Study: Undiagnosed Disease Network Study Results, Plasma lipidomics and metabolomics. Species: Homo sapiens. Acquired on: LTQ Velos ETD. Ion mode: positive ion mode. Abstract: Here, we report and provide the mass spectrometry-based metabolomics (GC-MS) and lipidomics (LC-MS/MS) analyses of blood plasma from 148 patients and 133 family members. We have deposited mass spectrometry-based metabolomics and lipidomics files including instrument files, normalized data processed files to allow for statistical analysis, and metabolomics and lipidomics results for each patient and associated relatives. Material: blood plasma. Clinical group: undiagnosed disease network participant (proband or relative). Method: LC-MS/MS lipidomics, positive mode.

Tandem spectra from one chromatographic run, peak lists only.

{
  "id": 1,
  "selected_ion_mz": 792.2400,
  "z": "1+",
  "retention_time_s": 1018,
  "data": [[743.100,100],[505.045,100],[757.244,52],[184.020,48],[431.044,43],[503.085,37],[504.064,33],[281.096,30],[742.301,29],[429.041,29],[430.094,27],[447.067,22],[355.041,21],[283.124,19],[371.043,17],[521.123,17],[282.022,15],[357.086,14],[373.117,14],[445.091,14],[356.051,13],[372.056,12],[299.093,10],[446.076,8],[340.935,8],[741.212,6],[342.046,6],[756.264,6],[520.065,5],[343.017,5],[727.181,4],[300.104,4],[519.151,4],[267.074,4],[502.227,3],[726.487,3]]
}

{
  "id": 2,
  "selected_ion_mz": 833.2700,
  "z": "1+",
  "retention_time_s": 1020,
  "data": [[728.139,100],[490.167,98],[184.076,92],[815.633,90],[816.701,61],[186.024,57],[628.385,43],[612.772,36],[654.054,35],[742.268,32],[355.126,29],[727.423,28],[685.534,28],[371.269,24],[785.509,21],[414.903,21],[765.135,21],[477.331,20],[221.129,19],[489.202,19],[608.364,19],[343.275,18],[650.535,18],[745.379,17],[503.201,16],[741.578,16],[774.677,15],[225.070,15],[313.205,15],[577.256,15],[476.343,15],[592.583,15],[775.612,14],[563.131,14],[589.623,13],[605.354,13]]
}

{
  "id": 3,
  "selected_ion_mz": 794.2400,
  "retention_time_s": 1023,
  "data": [[184.015,100],[185.080,16],[745.114,15],[507.179,9],[759.249,8],[431.052,7],[505.095,7],[735.439,6],[506.135,5],[504.162,3],[433.126,3],[281.118,3],[283.105,3],[449.137,2],[431.944,2],[186.036,2],[373.125,2],[372.416,2],[447.172,2],[521.088,2]]
}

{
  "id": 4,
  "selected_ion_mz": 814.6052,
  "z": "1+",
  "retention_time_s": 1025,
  "data": [[631.469,100],[184.073,52],[146.982,44],[609.486,22],[755.461,14],[513.239,5],[796.575,3],[427.220,2],[124.998,2]]
}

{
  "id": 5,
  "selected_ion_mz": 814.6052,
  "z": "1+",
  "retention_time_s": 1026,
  "data": [[756.459,100],[755.358,74],[631.405,13],[796.611,2]]
}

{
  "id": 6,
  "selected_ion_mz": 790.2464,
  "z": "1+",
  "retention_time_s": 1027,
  "data": [[184.073,100],[355.070,65],[237.079,48],[341.018,29],[281.051,27],[359.029,25],[285.009,19],[299.062,18],[149.045,12],[223.063,10],[266.999,9],[415.037,7],[429.089,7],[225.042,6],[221.084,3],[124.999,3],[324.988,3],[371.097,3],[207.031,3],[326.969,2],[705.195,2]]
}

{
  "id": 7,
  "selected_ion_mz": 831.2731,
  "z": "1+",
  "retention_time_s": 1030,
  "data": [[184.000,100],[771.468,94],[772.531,37],[488.464,19],[770.483,15],[506.581,14],[647.522,13],[489.524,12],[507.580,10],[711.614,10],[185.066,7],[795.495,6],[648.410,5],[450.099,5],[337.070,4],[357.121,4],[490.657,4],[749.703,4],[571.362,4],[574.470,4],[645.673,4],[551.308,3],[476.457,3],[658.658,3],[397.234,3],[568.444,3],[376.665,3],[607.830,2],[736.613,2],[667.675,2],[523.344,2],[812.790,2]]
}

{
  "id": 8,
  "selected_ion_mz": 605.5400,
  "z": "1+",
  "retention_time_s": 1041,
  "data": [[320.281,100],[263.189,83],[319.277,74],[264.207,69],[268.275,40],[267.249,39],[530.475,36],[245.244,26],[246.191,25],[548.509,25],[321.290,24],[531.582,21],[265.269,18],[250.270,18],[163.177,17],[249.268,17],[137.068,16],[162.132,15],[161.066,15],[135.131,15],[147.051,14],[175.104,14],[164.106,14],[149.105,13],[177.146,12],[132.999,12],[151.068,12],[176.078,12],[189.148,10],[190.091,10],[549.496,10],[165.090,10],[301.208,9],[302.252,9],[191.115,9],[171.116,8]]
}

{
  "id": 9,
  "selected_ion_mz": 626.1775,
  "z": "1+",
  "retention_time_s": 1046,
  "data": [[355.070,100],[237.079,27],[221.084,16],[281.051,12],[285.010,10],[299.062,10],[400.984,8],[415.037,7],[149.045,7],[239.095,5],[266.999,4],[163.060,4],[371.065,4],[489.055,3],[418.995,2]]
}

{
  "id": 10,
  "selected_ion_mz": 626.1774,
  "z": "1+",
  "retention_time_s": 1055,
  "data": [[355.070,100],[221.084,14],[237.079,12],[281.051,11],[299.061,8],[415.037,7],[285.010,6],[400.984,6],[149.045,5],[239.095,4],[489.055,3],[163.060,3],[371.064,3],[266.998,3]]
}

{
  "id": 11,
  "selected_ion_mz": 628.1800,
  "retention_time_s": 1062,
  "data": [[357.067,100],[355.070,64],[356.070,44],[237.079,27],[221.084,17],[341.305,12],[281.051,12],[417.034,11],[239.077,9],[163.060,9],[402.982,9],[283.049,8],[223.081,8],[238.080,7],[491.052,7],[301.060,7],[149.045,6],[373.062,6],[299.062,6],[282.052,5],[222.085,4],[300.062,4],[371.066,4],[400.983,3],[415.035,3],[285.009,3],[95.085,3],[416.038,3],[431.090,3],[401.985,3],[420.994,3],[203.179,2],[579.127,2],[287.008,2],[372.066,2],[595.119,2]]
}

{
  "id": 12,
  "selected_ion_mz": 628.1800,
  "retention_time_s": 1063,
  "data": [[357.039,100],[341.273,94],[578.905,82],[355.066,63],[237.038,61],[356.063,40],[239.035,33],[595.173,28],[610.876,27],[238.063,25],[342.263,19],[269.179,6],[577.499,5],[594.320,4],[354.436,3],[281.069,3],[373.118,3],[609.272,2],[395.293,2],[343.177,2],[313.142,2],[579.551,2]]
}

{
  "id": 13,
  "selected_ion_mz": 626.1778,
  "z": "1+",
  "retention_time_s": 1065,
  "data": [[355.070,100],[237.079,24],[221.084,16],[281.051,15],[299.062,10],[415.037,9],[400.984,9],[285.010,7],[149.045,7],[371.065,7],[163.060,6],[239.095,5],[489.056,4],[266.999,3],[418.995,3],[341.018,2]]
}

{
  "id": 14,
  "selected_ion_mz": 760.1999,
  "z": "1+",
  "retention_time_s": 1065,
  "data": [[355.070,100],[184.073,83],[281.051,47],[223.064,46],[299.062,36],[619.470,30],[185.077,28],[285.010,27],[186.078,22],[225.043,17],[341.018,16],[359.029,12],[164.008,11],[266.999,11],[429.088,11],[597.488,8],[120.966,7],[371.101,6],[207.032,6],[297.082,4],[149.045,4],[717.449,4],[313.274,3],[125.000,3],[187.081,3]]
}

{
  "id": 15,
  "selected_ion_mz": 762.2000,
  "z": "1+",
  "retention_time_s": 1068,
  "data": [[355.070,100],[357.068,89],[223.064,78],[281.051,72],[299.061,49],[356.070,47],[285.010,42],[225.045,33],[283.048,29],[301.059,27],[282.051,22],[300.062,19],[266.999,18],[287.007,18],[620.472,17],[184.073,16],[224.064,14],[703.470,14],[341.016,14],[286.010,13],[343.017,12],[359.030,12],[431.085,11],[361.025,10],[267.999,9],[579.473,9],[146.982,9],[342.019,8],[227.040,8],[268.994,7],[164.008,7],[429.088,7],[207.031,7],[120.967,6],[226.043,6],[149.044,6]]
}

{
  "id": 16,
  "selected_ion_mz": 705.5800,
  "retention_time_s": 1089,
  "data": [[184.073,100],[185.077,27],[186.077,10]]
}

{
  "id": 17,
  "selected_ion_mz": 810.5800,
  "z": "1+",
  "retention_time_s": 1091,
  "data": [[184.073,100],[185.077,31],[186.078,23],[125.000,5],[187.081,4]]
}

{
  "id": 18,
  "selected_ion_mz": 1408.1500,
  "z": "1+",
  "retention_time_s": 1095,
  "data": [[704.545,100],[703.562,94],[887.597,74],[886.592,54],[705.533,17],[888.580,15],[718.611,4],[685.542,3],[686.542,3],[717.598,2]]
}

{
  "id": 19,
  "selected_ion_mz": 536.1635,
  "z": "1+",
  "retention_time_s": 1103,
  "data": [[281.051,100],[299.061,74],[149.045,56],[415.037,49],[344.976,20],[341.018,16],[221.084,16],[326.966,14],[147.066,14],[359.028,12],[223.064,12],[167.055,8],[239.095,5],[225.043,5],[355.070,3]]
}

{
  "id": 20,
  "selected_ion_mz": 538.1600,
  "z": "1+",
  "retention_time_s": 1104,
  "data": [[417.035,100],[283.048,98],[281.051,90],[149.045,87],[301.059,80],[299.061,68],[282.051,43],[300.062,30],[151.041,24],[346.974,24],[147.066,22],[343.015,22],[328.963,20],[221.084,19],[416.037,17],[361.026,16],[415.037,15],[223.065,14],[344.976,12],[167.055,11],[150.043,11],[505.107,9],[341.017,8],[225.059,8],[326.966,7],[345.977,7],[342.019,6],[359.030,6],[327.966,5],[224.063,5],[239.095,5],[360.028,5],[222.085,5],[241.092,3],[357.068,3],[169.052,3]]
}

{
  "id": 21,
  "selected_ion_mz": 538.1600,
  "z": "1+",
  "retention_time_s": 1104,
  "data": [[521.011,100],[505.057,51],[283.010,13],[281.034,11],[282.027,6],[504.078,4],[298.965,3],[301.000,3]]
}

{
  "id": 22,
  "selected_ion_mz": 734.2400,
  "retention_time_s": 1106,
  "data": [[685.086,100],[184.030,82],[185.022,15],[239.037,6],[237.023,5],[238.191,3],[683.313,3],[186.014,3]]
}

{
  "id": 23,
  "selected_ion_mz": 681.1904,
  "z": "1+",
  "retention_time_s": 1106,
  "data": [[237.079,100],[163.060,28],[149.045,11],[281.051,11],[221.084,9],[299.062,8],[355.070,6],[181.071,6],[225.043,5],[311.098,5],[239.095,3],[285.010,3],[207.032,2],[223.064,2]]
}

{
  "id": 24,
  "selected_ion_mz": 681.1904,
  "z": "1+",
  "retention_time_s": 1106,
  "data": [[237.067,100],[163.008,13],[311.102,12],[459.161,11],[385.170,9],[207.034,6],[223.042,5],[355.119,3],[281.141,3],[429.123,3]]
}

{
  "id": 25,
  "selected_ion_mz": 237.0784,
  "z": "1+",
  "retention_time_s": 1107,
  "data": [[219.123,100],[104.143,83],[207.241,50],[160.001,38],[150.910,37],[224.252,21],[151.964,20],[173.172,18],[122.004,5]]
}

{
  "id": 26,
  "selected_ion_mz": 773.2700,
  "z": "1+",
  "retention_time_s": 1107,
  "data": [[184.073,100],[185.077,24],[186.077,12],[554.435,2]]
}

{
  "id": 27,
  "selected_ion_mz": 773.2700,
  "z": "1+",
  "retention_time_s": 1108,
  "data": [[184.070,100],[713.526,38],[185.045,19],[755.591,9],[186.047,8],[714.440,8],[495.430,5],[609.858,4],[460.266,4],[698.309,4],[645.973,4],[588.349,3],[606.978,3],[675.686,3],[389.230,3],[528.330,2]]
}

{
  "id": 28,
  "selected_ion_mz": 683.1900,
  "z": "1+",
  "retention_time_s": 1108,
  "data": [[237.079,100],[239.076,38],[163.060,34],[238.080,29],[149.045,13],[281.050,12],[221.085,9],[181.071,7],[225.043,6],[299.061,6],[283.048,5],[165.057,5],[357.066,5],[282.052,4],[355.069,4],[301.058,4],[311.097,4],[164.060,3],[207.030,3],[223.079,2],[151.042,2],[312.098,2]]
}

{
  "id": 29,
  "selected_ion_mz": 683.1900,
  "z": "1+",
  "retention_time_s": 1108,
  "data": [[237.069,100],[239.096,57],[238.153,47],[163.027,18],[461.238,14],[311.155,12],[387.122,10],[312.164,10],[207.007,8],[224.981,7],[386.255,7],[313.199,6],[460.140,6],[459.259,5],[431.107,4],[355.405,4],[165.100,3],[164.039,3],[281.147,3],[640.550,3],[207.978,2],[223.092,2],[385.189,2]]
}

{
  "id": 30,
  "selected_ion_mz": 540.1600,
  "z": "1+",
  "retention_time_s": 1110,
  "data": [[283.048,100],[419.032,75],[301.059,75],[149.045,57],[151.041,42],[285.045,40],[303.055,32],[284.048,31],[282.051,29],[281.051,28],[417.034,25],[302.060,24],[300.062,23],[299.061,23],[418.035,20],[150.043,15],[348.969,15],[346.973,15],[343.015,12],[345.015,12],[147.066,12],[328.964,10],[223.077,9],[225.060,9],[167.056,9],[149.062,9],[361.026,8],[330.961,8],[507.103,8],[347.974,7],[344.016,7],[221.084,6],[363.024,6],[362.026,5],[329.964,5],[169.053,4]]
}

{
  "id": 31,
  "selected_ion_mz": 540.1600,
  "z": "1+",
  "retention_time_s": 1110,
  "data": [[523.122,100],[507.109,53],[283.068,11],[522.127,7],[285.065,6],[506.103,6],[284.082,4],[301.096,4],[281.038,3],[282.159,3]]
}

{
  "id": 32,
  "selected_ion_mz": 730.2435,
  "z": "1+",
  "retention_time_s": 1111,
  "data": [[681.089,100],[237.005,20],[183.961,12],[311.027,3]]
}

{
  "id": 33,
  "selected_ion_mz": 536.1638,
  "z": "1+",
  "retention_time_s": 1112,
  "data": [[281.051,100],[299.062,74],[415.037,57],[149.045,51],[344.976,18],[341.018,15],[221.084,14],[147.066,14],[326.966,12],[359.029,12],[223.064,10],[167.055,6],[239.095,4],[503.108,4],[225.043,4],[355.070,3]]
}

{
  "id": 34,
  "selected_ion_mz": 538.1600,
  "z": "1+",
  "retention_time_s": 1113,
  "data": [[417.034,100],[283.048,100],[281.051,91],[149.045,87],[301.059,78],[299.061,64],[282.051,40],[300.062,30],[346.975,23],[147.066,23],[151.041,20],[221.084,19],[343.016,18],[223.065,17],[328.963,16],[416.036,16],[361.026,14],[415.038,12],[167.055,11],[150.043,11],[359.029,9],[344.976,8],[341.017,7],[505.107,7],[225.045,6],[326.966,6],[357.068,5],[345.974,5],[327.966,4],[239.093,4],[360.030,4],[222.083,4],[342.019,4],[224.064,3],[241.091,3],[169.050,3]]
}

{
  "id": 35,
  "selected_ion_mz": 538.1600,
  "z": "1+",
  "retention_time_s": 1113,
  "data": [[521.126,100],[505.067,47],[283.074,12],[281.061,10],[520.099,8],[282.113,7],[299.094,3],[301.127,3]]
}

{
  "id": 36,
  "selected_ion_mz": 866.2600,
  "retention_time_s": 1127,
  "data": [[817.140,100],[355.079,69],[357.067,53],[831.164,38],[356.096,34],[816.267,22],[373.115,19],[371.172,17],[579.203,17],[429.116,15],[342.128,14],[430.143,14],[343.068,14],[503.071,13],[281.128,13],[505.150,12],[447.199,11],[445.125,11],[431.097,11],[283.063,10],[577.168,8],[269.046,8],[815.213,7],[595.109,7],[520.130,7],[372.115,7],[504.130,6],[828.060,6],[578.098,6],[341.036,5],[446.199,5],[325.956,5],[808.044,4],[646.456,4],[301.782,4],[808.674,3]]
}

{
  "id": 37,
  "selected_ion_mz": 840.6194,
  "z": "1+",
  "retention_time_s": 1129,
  "data": [[782.611,100],[655.641,60],[780.636,27],[502.422,13],[584.431,9],[478.442,9],[698.997,6],[822.716,5],[526.231,4],[575.743,3],[214.008,3],[682.766,3],[266.265,3],[699.779,3],[523.405,3],[740.531,3],[559.614,2],[833.059,2],[713.072,2]]
}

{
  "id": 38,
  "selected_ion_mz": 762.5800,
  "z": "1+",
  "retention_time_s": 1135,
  "data": [[184.073,100],[186.078,46],[185.077,42],[187.081,10],[125.000,4],[188.082,2]]
}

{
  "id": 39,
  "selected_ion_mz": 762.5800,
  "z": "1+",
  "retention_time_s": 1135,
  "data": [[184.025,100],[186.023,63],[185.006,58],[187.006,15],[187.987,4]]
}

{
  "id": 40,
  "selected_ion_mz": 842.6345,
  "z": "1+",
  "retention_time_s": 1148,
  "data": [[184.073,100],[659.500,33],[146.981,13],[637.517,6],[783.493,6],[124.999,5]]
}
